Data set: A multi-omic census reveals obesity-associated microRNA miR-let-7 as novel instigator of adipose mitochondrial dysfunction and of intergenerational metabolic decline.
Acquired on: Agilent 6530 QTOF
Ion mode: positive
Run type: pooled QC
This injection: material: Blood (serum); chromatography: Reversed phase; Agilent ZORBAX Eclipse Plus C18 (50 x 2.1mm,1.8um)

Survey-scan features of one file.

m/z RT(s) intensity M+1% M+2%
198.037 81 4.5e3 - -
351.999 81 1.8e3 - -
347.020 81 1.7e3 - -
443.058 81 1.7e3 - -
177.085 81 1.1e3 - -
276.016 81 9.5e2 - -
190.117 81 2.8e3 - -
373.056 81 2.2e3 - -
250.973 81 2.2e3 - -
198.088 81 1.5e3 - -
345.996 81 1.5e3 - -
270.961 81 3.9e3 - -
125.986 81 3.1e3 - -
325.014 81 2.0e3 - -
600.098 81 1.6e3 - -
185.043 81 1.4e3 - -
460.969 81 1.1e3 - -
578.120 82 5.2e3 32 -
143.117 82 3.2e3 - -
126.024 82 3.0e3 - -
362.052 82 2.7e3 - -
404.172 82 1.5e3 - -
427.090 82 1.4e3 - -
364.061 82 1.3e3 - -
155.038 82 1.3e3 - -
130.526 82 1.1e3 - -
126.089 82 9.9e2 - -
279.572 82 3.1e3 - -
156.070 82 3.0e3 - -
164.923 82 1.6e3 - -
466.051 82 9.8e2 - -
181.009 82 4.6e3 - -
61.010 82 3.7e3 - -
160.132 82 3.5e3 20 -
427.095 82 1.7e3 - -
227.007 82 1.2e3 - -
168.027 82 1.2e3 - -
306.036 82 1.2e3 - -
103.046 82 1.1e3 - -
196.986 82 1.0e3 - -
233.984 83 4.9e3 - -
98.984 83 4.2e3 - -
273.084 83 4.1e3 - -
63.045 83 3.4e3 - -
140.067 83 3.0e3 - -
110.033 83 2.6e3 - -
311.036 83 2.3e3 - -
257.089 83 1.3e3 - -
276.105 83 1.3e3 - -
45.035 83 1.1e3 - -
246.053 83 1.1e3 - -
200.036 83 2.0e3 - -
186.076 83 1.9e3 - -
345.126 83 1.3e3 - -
161.002 83 1.0e3 - -
154.970 83 1.0e3 - -
944.992 83 9.9e2 - -
114.999 83 9.0e2 - -
405.027 83 2.5e3 - -
163.075 83 2.0e3 - -
117.070 83 1.4e3 - -
398.067 83 1.1e3 - -
665.015 84 5.2e3 26 -
74.061 84 2.1e3 - -
901.004 84 1.6e3 - -
686.996 84 1.1e3 - -
357.211 84 9.6e2 - -
86.060 84 9.3e2 - -
351.054 84 3.6e3 - -
466.984 84 2.6e3 - -
879.020 84 2.4e3 - -
258.110 84 2.4e3 - -
120.066 84 2.3e3 - -
148.072 84 2.0e3 - -
176.102 84 1.9e3 - -
334.973 84 1.7e3 - -
142.085 84 1.5e3 - -
427.086 84 1.4e3 - -
309.035 84 1.1e3 - -
187.103 84 1.1e3 - -
179.057 84 1.1e3 - -
784.969 84 9.5e2 - -
243.083 84 9.3e2 - -
156.074 84 3.3e3 - -
674.970 84 3.3e3 35 31
444.996 84 3.2e3 - -
136.508 84 3.0e3 - -
623.026 84 2.4e3 - -
659.003 84 2.2e3 22 27
176.107 84 2.0e3 - -
315.096 84 2.0e3 - -
548.977 84 1.9e3 - -
43.019 84 1.7e3 - -
888.978 84 1.6e3 - -
393.981 84 1.4e3 - -
433.978 84 1.4e3 - -
436.985 84 1.4e3 - -
654.969 84 1.2e3 - -
881.006 84 1.2e3 - -
673.964 84 1.1e3 - -
